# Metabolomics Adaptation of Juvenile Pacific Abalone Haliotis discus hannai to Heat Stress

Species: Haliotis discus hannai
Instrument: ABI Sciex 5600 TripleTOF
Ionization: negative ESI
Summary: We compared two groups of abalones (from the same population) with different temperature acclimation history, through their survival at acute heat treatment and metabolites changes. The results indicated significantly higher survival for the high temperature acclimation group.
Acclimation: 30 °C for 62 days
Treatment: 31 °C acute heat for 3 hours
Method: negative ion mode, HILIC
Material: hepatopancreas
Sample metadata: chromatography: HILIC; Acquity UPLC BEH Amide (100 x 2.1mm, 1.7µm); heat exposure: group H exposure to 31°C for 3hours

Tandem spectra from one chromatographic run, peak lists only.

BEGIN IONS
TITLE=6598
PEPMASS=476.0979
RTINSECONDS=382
61.993 86
80.967 100
88.038 86
98.034 86
115.001 86
124.012 86
131.998 100
134.015 86
154.066 86
157.014 86
160.068 86
178.107 86
192.036 86
193.044 86
194.031 86
196.072 86
203.996 86
241.015 100
329.087 100
354.119 100
413.189 100
440.274 100
END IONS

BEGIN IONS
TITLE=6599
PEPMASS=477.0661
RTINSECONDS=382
59.014 33
61.985 29
71.016 29
90.987 33
95.024 29
116.071 29
116.990 29
123.059 29
132.031 29
137.985 29
139.016 29
142.188 29
147.027 29
159.921 29
178.019 29
184.062 29
188.122 29
193.065 29
195.054 29
346.170 33
375.005 100
434.132 33
END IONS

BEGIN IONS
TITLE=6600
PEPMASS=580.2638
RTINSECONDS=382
61.987 50
115.041 43
124.008 43
141.015 43
146.050 50
173.046 43
183.083 43
191.022 43
193.026 43
194.111 43
195.048 43
197.093 50
220.067 50
238.074 100
241.002 50
242.015 50
338.013 50
432.027 50
433.023 50
490.175 50
536.171 50
562.186 100
END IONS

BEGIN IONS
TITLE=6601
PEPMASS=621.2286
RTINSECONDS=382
61.989 100
124.007 9
207.067 8
220.088 8
222.037 8
239.032 8
241.002 9
260.077 8
278.127 8
279.131 8
319.102 8
397.132 18
447.997 8
459.092 8
463.196 8
467.175 8
479.127 9
541.174 9
559.234 9
577.148 9
580.228 9
603.157 9
END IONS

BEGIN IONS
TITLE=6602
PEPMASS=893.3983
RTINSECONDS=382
80.964 86
115.007 86
145.048 100
201.114 86
209.065 86
211.076 86
241.013 86
243.077 86
257.139 86
259.040 86
275.096 86
300.048 100
301.169 86
306.066 86
375.019 86
455.159 86
456.046 86
493.048 86
495.194 86
538.203 100
601.226 100
621.213 100
END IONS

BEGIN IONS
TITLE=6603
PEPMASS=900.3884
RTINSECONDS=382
201.014 86
243.064 86
341.082 86
420.177 86
470.224 86
507.025 86
591.179 86
601.222 86
658.174 86
713.300 86
714.167 86
741.934 86
749.067 86
749.482 86
763.249 86
789.305 86
817.903 86
833.267 86
837.190 86
837.470 86
839.986 86
893.314 100
END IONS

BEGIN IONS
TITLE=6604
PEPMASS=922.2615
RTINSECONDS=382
127.008 43
143.985 43
218.155 43
394.079 43
412.159 43
415.091 43
417.132 43
424.147 43
433.035 43
475.131 43
554.062 43
555.035 43
558.178 43
579.074 43
590.253 43
612.891 43
615.022 43
758.043 43
762.344 43
764.297 50
842.276 100
900.258 50
END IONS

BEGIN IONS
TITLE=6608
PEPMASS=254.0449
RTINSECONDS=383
74.994 21
76.991 21
79.956 50
80.962 25
94.030 21
96.955 25
100.935 21
106.977 25
109.027 21
112.040 21
116.071 21
124.007 100
125.000 21
127.044 21
129.017 21
134.016 21
135.004 21
150.019 21
166.060 21
192.036 50
194.045 21
236.023 25
END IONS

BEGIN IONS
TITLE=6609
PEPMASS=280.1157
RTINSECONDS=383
41.999 43
58.027 43
59.012 43
61.018 43
71.016 43
72.045 43
72.995 100
74.026 50
80.966 43
85.029 43
89.031 43
91.042 43
114.059 50
115.002 50
118.054 50
124.005 50
126.911 43
129.019 43
132.065 50
135.020 43
144.063 43
208.083 100
END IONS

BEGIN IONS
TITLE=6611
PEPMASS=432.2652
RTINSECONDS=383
59.015 10
61.988 100
66.037 3
74.031 3
79.959 3
87.008 10
98.066 3
100.039 3
113.012 3
125.042 3
126.054 17
129.019 3
132.018 3
140.057 3
146.043 3
170.044 10
174.040 3
175.024 3
199.110 13
241.015 17
332.021 3
345.107 3
END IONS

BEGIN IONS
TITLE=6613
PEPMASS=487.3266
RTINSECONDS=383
61.989 67
113.018 33
116.929 100
127.057 33
132.031 67
145.067 33
146.042 33
166.080 33
210.068 33
241.002 100
242.131 33
248.049 33
318.131 33
338.988 33
340.125 33
344.997 33
425.144 33
427.224 33
443.154 67
452.192 33
469.198 33
481.188 33
END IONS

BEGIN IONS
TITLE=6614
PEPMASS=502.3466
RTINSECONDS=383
61.989 91
88.044 10
115.005 10
132.032 100
175.030 8
177.081 8
189.074 8
337.082 8
338.060 8
338.975 8
341.168 8
343.201 8
354.069 8
354.998 8
355.239 8
356.225 8
358.060 8
387.012 10
410.232 10
440.221 10
458.207 10
484.235 10
END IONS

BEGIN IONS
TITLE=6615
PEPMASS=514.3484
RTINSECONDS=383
61.989 100
452.321 3
END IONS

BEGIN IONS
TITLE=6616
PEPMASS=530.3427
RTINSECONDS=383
45.996 8
61.988 100
125.009 9
141.013 9
146.048 9
148.152 8
153.042 8
164.056 8
172.992 8
177.062 8
189.046 8
193.030 8
241.009 18
288.120 9
327.097 8
410.085 9
434.054 9
447.989 9
469.959 9
486.058 9
486.272 18
513.122 9
END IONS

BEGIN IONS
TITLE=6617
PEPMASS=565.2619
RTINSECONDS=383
87.009 43
100.034 11
122.979 11
124.004 11
144.066 11
145.060 32
172.092 11
174.077 11
175.072 100
197.061 11
200.083 11
241.004 32
244.073 21
313.118 21
323.038 21
357.148 21
389.157 21
418.008 43
432.030 32
477.167 32
505.002 43
521.204 53
END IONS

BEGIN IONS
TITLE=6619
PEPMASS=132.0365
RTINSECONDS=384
42.003 6
45.003 3
59.015 3
71.014 45
72.012 6
87.013 3
88.039 100
89.100 3
99.930 3
114.019 3
115.009 6
END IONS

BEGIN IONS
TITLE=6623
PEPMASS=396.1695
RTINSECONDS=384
59.011 8
61.984 8
78.963 8
86.021 8
88.035 8
89.023 8
109.046 7
110.024 7
111.010 7
113.030 7
115.044 8
132.029 90
143.041 16
180.006 8
189.979 7
205.069 39
215.104 7
219.998 8
241.013 100
247.076 16
262.988 8
378.016 8
END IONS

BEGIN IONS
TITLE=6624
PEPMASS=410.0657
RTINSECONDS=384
72.996 10
78.963 10
86.022 12
102.055 24
113.022 24
132.029 24
146.045 24
154.035 12
174.036 12
241.006 100
246.068 12
249.072 12
264.062 12
268.035 12
278.028 12
288.057 12
306.081 24
314.076 12
323.096 12
332.099 24
350.110 12
392.012 24
END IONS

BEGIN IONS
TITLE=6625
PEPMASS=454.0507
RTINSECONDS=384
77.041 8
78.959 8
89.021 10
97.011 10
132.029 10
138.028 10
157.019 19
173.003 10
175.024 10
182.016 100
192.002 10
218.004 10
225.002 10
241.010 10
271.006 10
278.021 10
291.123 8
298.026 8
302.008 8
303.972 8
340.039 48
436.017 10
END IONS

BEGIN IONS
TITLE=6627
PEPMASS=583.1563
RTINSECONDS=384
79.034 7
185.115 7
194.009 7
195.062 7
211.002 7
211.993 7
226.112 7
238.087 7
241.010 100
261.156 7
305.059 8
325.185 8
339.016 17
341.007 8
381.181 7
382.229 7
382.985 7
397.156 7
483.208 8
483.313 17
539.224 8
565.104 8
END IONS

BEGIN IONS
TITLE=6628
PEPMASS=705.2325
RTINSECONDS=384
124.005 43
132.036 43
146.052 50
175.024 43
216.072 43
227.089 43
241.006 50
248.073 43
253.107 43
257.170 43
263.097 43
307.119 43
309.184 43
325.066 43
439.145 50
583.370 50
625.113 50
625.243 100
641.209 100
645.133 50
661.256 50
687.265 50
END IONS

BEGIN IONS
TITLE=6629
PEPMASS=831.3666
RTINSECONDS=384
78.960 29
122.978 29
134.983 29
146.055 29
230.098 33
248.100 29
257.071 29
273.018 29
296.013 29
344.929 29
405.062 29
442.990 29
493.250 29
505.027 29
515.161 33
533.213 29
544.258 29
577.033 29
588.973 33
697.994 33
705.193 100
813.275 33
END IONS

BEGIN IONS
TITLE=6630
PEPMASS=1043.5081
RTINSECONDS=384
87.013 17
115.007 17
133.034 17
147.025 17
241.019 17
287.047 17
331.055 17
396.026 17
409.179 17
646.247 17
763.162 17
771.298 17
787.363 17
812.197 17
826.978 17
831.048 17
831.324 100
839.118 17
869.280 17
908.041 17
923.303 17
924.161 17
END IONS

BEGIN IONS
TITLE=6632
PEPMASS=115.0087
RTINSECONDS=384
43.025 100
44.998 86
59.010 86
97.934 100
END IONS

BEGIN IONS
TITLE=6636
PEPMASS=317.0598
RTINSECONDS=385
61.999 50
94.024 50
116.928 50
123.057 100
127.055 50
138.041 100
147.057 50
153.070 50
164.018 50
167.044 50
177.060 50
179.044 50
180.045 50
195.081 100
197.065 50
202.004 100
212.065 50
229.046 50
229.154 50
241.047 50
299.024 50
317.059 50
END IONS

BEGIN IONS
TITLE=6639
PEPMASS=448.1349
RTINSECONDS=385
61.988 7
79.957 5
89.022 4
124.005 100
166.021 7
196.027 5
208.032 5
268.046 4
286.057 4
304.070 4
328.065 14
END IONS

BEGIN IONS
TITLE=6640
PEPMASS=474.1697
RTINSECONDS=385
61.988 8
88.043 8
114.013 4
115.007 8
124.015 4
128.029 8
132.031 100
145.061 4
166.020 8
175.016 8
212.106 4
228.041 4
246.001 4
285.955 3
287.047 3
288.119 3
289.990 3
328.063 4
411.209 4
439.194 4
448.107 12
456.223 4
END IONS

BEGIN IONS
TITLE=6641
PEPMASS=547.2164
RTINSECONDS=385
61.990 33
75.011 33
94.980 33
113.027 67
115.004 33
132.037 67
340.166 29
356.131 29
359.121 29
362.152 29
364.129 29
366.057 29
370.179 33
379.112 29
402.955 29
403.449 29
411.973 33
428.074 33
446.083 67
484.324 100
511.181 67
529.177 67
END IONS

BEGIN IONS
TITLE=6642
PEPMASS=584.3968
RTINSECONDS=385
61.986 3
71.012 3
72.010 2
88.038 5
101.023 2
102.017 2
106.977 2
115.012 3
132.031 100
147.021 2
153.051 2
156.040 3
164.050 2
167.988 2
174.094 2
182.010 2
240.993 3
426.291 2
427.813 2
484.333 3
540.193 3
547.179 8
END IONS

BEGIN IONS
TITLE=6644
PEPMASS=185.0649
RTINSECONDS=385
42.000 86
70.033 86
82.981 86
85.029 86
86.028 86
97.043 86
109.016 86
113.036 100
END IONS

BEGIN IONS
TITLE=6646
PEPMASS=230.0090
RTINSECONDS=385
53.043 43
57.030 43
58.028 43
59.033 43
61.993 43
66.035 43
71.014 50
72.011 50
78.960 50
79.955 43
81.035 100
84.043 50
98.023 100
102.058 100
124.991 100
126.019 50
128.042 100
138.964 50
158.127 50
168.019 50
168.992 100
186.994 50
END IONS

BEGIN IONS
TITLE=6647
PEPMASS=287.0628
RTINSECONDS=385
59.019 4
60.995 9
71.016 4
72.998 4
80.914 4
83.050 4
85.031 4
88.041 21
96.056 4
99.044 4
102.057 4
109.029 4
110.992 4
114.015 4
115.003 17
124.004 4
132.026 100
153.994 4
166.018 4
214.902 4
225.162 9
227.203 9
END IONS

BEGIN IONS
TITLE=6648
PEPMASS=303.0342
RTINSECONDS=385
41.998 29
57.032 29
59.017 29
71.014 29
72.992 33
78.958 29
84.013 29
88.047 33
93.040 29
98.037 29
99.012 33
101.932 29
111.041 29
113.024 29
115.001 29
123.076 29
125.065 29
126.018 29
132.029 100
133.030 29
136.992 29
187.983 33
END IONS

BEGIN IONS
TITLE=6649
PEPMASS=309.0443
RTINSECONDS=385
59.014 67
60.024 29
61.986 67
71.012 33
75.011 29
83.053 29
88.041 67
90.984 33
94.984 29
96.045 29
96.958 29
99.049 29
101.026 29
103.003 29
115.007 33
122.976 33
132.029 100
154.001 33
161.088 67
179.106 33
180.066 33
223.098 33
END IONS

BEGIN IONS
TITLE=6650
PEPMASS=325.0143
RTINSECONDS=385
59.015 33
61.985 33
71.014 100
72.992 67
75.009 33
85.030 67
89.003 33
99.003 33
103.003 33
112.985 67
115.007 33
132.026 67
175.022 100
180.999 33
183.012 33
193.030 100
195.993 33
196.988 33
235.042 67
244.109 33
264.981 33
307.067 67
END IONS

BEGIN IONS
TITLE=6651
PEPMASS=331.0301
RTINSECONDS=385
61.988 20
78.958 78
96.970 20
101.017 10
108.003 20
112.013 10
148.963 10
152.992 56
154.017 20
157.009 10
158.047 10
167.012 10
171.009 100
172.084 10
186.059 8
187.983 8
200.178 8
201.996 10
213.028 20
238.990 20
240.993 10
313.028 10
END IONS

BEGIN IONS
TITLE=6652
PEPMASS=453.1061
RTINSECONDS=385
61.990 100
62.984 86
67.017 86
78.961 86
80.914 100
83.013 86
115.004 100
128.034 100
132.021 100
142.048 86
152.995 100
154.054 86
157.012 86
229.082 100
259.035 100
279.051 100
324.172 100
371.018 100
373.116 100
391.108 100
409.225 100
441.126 100
END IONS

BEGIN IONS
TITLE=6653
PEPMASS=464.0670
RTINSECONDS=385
87.006 21
115.001 25
125.034 21
130.052 25
132.026 21
135.970 21
144.070 25
147.021 21
150.056 50
154.055 21
157.016 21
158.076 25
165.036 21
182.010 50
211.085 25
226.109 50
230.070 25
257.123 25
290.095 25
309.030 50
331.012 100
359.142 25
END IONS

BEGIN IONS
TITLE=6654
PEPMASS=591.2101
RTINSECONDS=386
61.991 100
80.918 86
113.028 86
116.931 86
122.976 100
132.029 100
135.030 100
140.974 86
158.998 86
173.003 86
187.103 86
219.015 86
231.045 86
262.054 86
267.051 86
270.063 86
272.087 86
275.088 86
531.057 100
547.169 100
573.231 100
589.368 100
END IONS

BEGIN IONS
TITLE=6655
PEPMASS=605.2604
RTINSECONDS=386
61.991 20
100.036 40
101.896 17
114.998 40
132.032 40
144.070 20
146.046 20
169.070 20
170.040 40
174.079 20
241.076 20
283.127 20
285.076 40
339.006 20
387.050 20
442.139 20
489.216 40
490.202 100
545.146 20
573.251 20
587.207 40
591.168 20
END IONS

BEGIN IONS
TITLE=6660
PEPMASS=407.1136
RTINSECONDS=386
42.999 43
59.014 100
60.015 43
72.990 43
78.919 50
81.033 43
87.013 43
89.023 100
98.021 43
100.042 43
101.029 43
103.054 43
122.978 100
132.019 50
152.999 50
192.049 50
200.045 50
257.020 50
309.014 50
324.988 50
333.068 50
371.235 100
END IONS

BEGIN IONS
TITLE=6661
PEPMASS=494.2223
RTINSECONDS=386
61.989 67
71.012 29
78.960 29
84.047 29
87.004 67
98.021 29
100.038 29
104.042 29
118.069 29
122.979 67
124.007 100
128.034 29
160.065 100
180.070 33
230.066 33
243.131 33
311.993 33
329.990 33
339.032 67
375.128 33
393.143 33
434.153 33
END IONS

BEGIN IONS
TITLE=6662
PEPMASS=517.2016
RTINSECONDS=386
61.990 100
89.025 20
113.024 20
132.024 20
146.038 20
147.049 17
152.017 20
175.020 17
179.053 17
180.034 17
217.059 20
325.110 17
335.064 17
336.981 17
339.004 17
340.169 17
355.103 17
381.145 40
454.286 40
457.227 20
473.245 20
481.156 20
END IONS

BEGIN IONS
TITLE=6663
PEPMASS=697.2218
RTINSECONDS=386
88.042 86
96.967 86
98.949 86
193.098 86
198.134 86
245.053 86
254.112 86
268.042 86
276.148 86
312.092 86
324.175 86
326.182 86
327.191 86
335.221 86
340.273 86
353.012 86
358.232 86
381.148 100
475.201 100
516.971 100
517.153 100
533.152 86
END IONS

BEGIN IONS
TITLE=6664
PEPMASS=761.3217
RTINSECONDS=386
124.010 43
155.003 43
156.998 43
202.074 43
208.982 43
214.046 43
218.006 43
257.067 50
275.086 100
291.032 43
294.119 43
309.159 50
342.116 43
418.985 43
441.061 43
450.162 43
485.185 43
503.203 100
628.188 50
697.182 100
697.304 50
717.242 50
END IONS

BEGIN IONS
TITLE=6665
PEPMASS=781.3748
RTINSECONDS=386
113.024 43
124.044 43
132.031 43
182.006 43
232.976 43
247.096 43
248.082 100
291.114 43
297.153 43
331.130 43
380.084 43
409.129 43
417.146 100
437.098 50
439.696 43
466.987 43
469.121 43
492.193 43
501.987 43
594.076 50
594.261 100
761.250 100
END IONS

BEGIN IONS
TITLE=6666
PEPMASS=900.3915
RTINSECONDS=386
115.039 29
142.049 29
156.856 29
157.018 29
166.014 29
248.080 29
292.987 29
311.169 29
338.137 29
368.095 29
376.029 29
400.958 29
448.131 29
452.210 29
474.255 29
517.118 29
527.230 29
568.169 29
713.255 67
781.346 100
820.276 33
882.256 33
END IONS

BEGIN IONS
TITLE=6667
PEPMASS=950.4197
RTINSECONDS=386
61.989 43
72.996 43
154.056 43
161.006 43
257.157 43
368.103 43
480.186 43
569.101 43
587.992 43
611.267 43
633.858 43
670.045 43
716.321 43
764.099 43
772.317 100
782.340 43
785.200 43
820.300 43
832.346 43
890.276 50
900.342 100
900.544 50
END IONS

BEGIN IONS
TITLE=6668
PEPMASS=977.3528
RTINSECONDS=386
94.978 43
297.081 43
322.043 43
325.077 43
431.081 43
437.048 43
467.105 43
598.108 43
616.064 43
681.960 43
696.273 43
728.141 43
737.019 43
772.337 50
784.251 43
795.147 43
818.112 43
819.069 43
855.682 50
933.340 50
950.340 100
959.220 50
END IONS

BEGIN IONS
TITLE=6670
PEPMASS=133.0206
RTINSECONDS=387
41.004 86
43.020 100
58.007 86
59.015 100
71.016 100
72.022 100
73.027 100
75.006 86
80.971 86
89.026 100
115.920 86
END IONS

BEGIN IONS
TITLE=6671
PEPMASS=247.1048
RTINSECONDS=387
59.015 100
70.997 29
74.025 67
76.048 29
84.043 29
86.062 29
89.030 29
96.050 29
102.055 100
111.054 29
113.063 29
115.087 29
118.047 33
123.062 33
128.044 33
146.038 29
159.079 67
180.988 29
185.996 29
END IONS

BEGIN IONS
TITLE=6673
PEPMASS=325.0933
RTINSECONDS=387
59.013 100
61.989 33
71.019 33
73.026 33
75.013 33
80.915 33
85.034 67
89.019 67
95.010 67
99.010 33
101.026 33
103.001 67
113.027 67
114.998 33
129.016 67
131.040 33
132.031 67
175.024 67
193.038 100
198.950 67
235.046 100
307.065 67
END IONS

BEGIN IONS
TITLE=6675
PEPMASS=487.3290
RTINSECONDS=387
59.016 43
116.929 100
132.034 50
148.819 43
154.016 43
158.007 50
159.111 43
288.017 43
295.035 50
296.081 43
303.003 43
304.046 43
304.988 43
306.137 43
306.994 50
313.158 43
313.262 43
323.033 100
329.217 43
354.172 50
443.233 100
451.332 50
END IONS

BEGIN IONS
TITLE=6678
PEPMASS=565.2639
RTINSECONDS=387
61.992 31
87.010 31
112.955 16
131.048 47
142.044 16
144.070 16
145.055 16
146.053 16
169.059 16
175.069 78
184.069 16
185.051 31
189.089 31
203.106 31
299.124 31
313.118 47
357.148 47
361.121 47
389.149 31
401.160 47
477.179 78
521.213 100
END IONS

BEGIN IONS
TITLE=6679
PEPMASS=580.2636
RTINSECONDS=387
61.992 50
124.005 50
142.049 50
145.060 50
213.095 50
236.017 50
384.023 43
386.221 43
389.168 43
394.141 43
396.169 43
411.104 43
418.217 43
419.972 43
425.137 43
431.192 43
434.147 43
447.177 43
477.182 100
521.204 50
565.091 50
565.255 50
END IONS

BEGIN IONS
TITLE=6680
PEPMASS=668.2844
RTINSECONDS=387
61.985 50
72.993 43
85.030 43
103.040 43
113.024 43
131.031 43
154.054 50
175.028 50
227.104 43
238.120 43
257.146 43
271.115 50
288.043 43
298.138 43
396.110 50
447.156 50
465.157 50
526.005 50
580.228 50
596.267 100
608.224 50
624.260 50
END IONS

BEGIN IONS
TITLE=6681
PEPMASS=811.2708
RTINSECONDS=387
132.027 29
169.028 29
174.044 29
200.010 29
202.076 29
271.120 29
273.044 29
326.662 29
347.187 29
380.989 29
396.085 29
435.035 29
442.216 29
449.095 29
476.998 29
496.270 29
506.155 29
541.046 29
585.449 29
668.242 100
729.169 33
767.237 33
END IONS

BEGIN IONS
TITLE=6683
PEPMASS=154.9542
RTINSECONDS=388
59.015 100
76.972 4
78.960 3
94.986 3
136.939 3
END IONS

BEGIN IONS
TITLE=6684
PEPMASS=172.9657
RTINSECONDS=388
45.993 5
59.011 6
59.972 5
66.038 5
69.036 6
76.969 18
78.963 12
83.059 6
93.031 5
104.955 5
109.068 5
111.005 5
136.934 100
139.127 5
154.947 24
END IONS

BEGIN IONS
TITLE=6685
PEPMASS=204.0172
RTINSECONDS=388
59.018 100
60.016 50
60.974 43
66.036 43
72.009 43
80.963 100
82.040 50
84.002 43
86.026 43
98.063 50
100.014 43
101.922 43
102.032 43
104.047 43
107.992 43
118.990 43
122.043 43
124.038 43
136.003 43
142.054 50
144.028 43
END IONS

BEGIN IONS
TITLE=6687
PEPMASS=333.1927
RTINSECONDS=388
45.000 4
45.994 4
58.031 4
61.987 100
74.021 4
78.958 5
80.964 4
82.028 4
83.049 5
86.021 4
87.013 9
88.010 4
98.063 4
99.041 5
102.057 4
111.008 4
115.009 4
116.925 5
125.023 4
126.045 4
131.033 5
171.005 5
END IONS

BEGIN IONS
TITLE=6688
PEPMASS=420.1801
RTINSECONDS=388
61.988 100
71.012 33
78.916 29
87.007 100
96.959 33
100.044 33
104.035 67
105.014 33
131.070 29
136.039 29
144.063 29
170.042 67
195.070 33
257.101 33
258.018 33
258.176 33
282.007 33
300.087 33
315.120 33
357.217 67
360.016 33
377.087 33
END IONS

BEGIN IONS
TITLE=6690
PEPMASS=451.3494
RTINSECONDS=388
41.999 43
80.916 100
122.975 50
141.023 43
143.033 43
146.041 50
167.043 50
225.149 50
242.068 50
251.989 43
252.094 43
254.987 43
260.102 43
262.125 43
273.088 43
276.145 43
279.079 43
367.265 50
372.210 50
388.226 50
433.313 100
435.216 50
END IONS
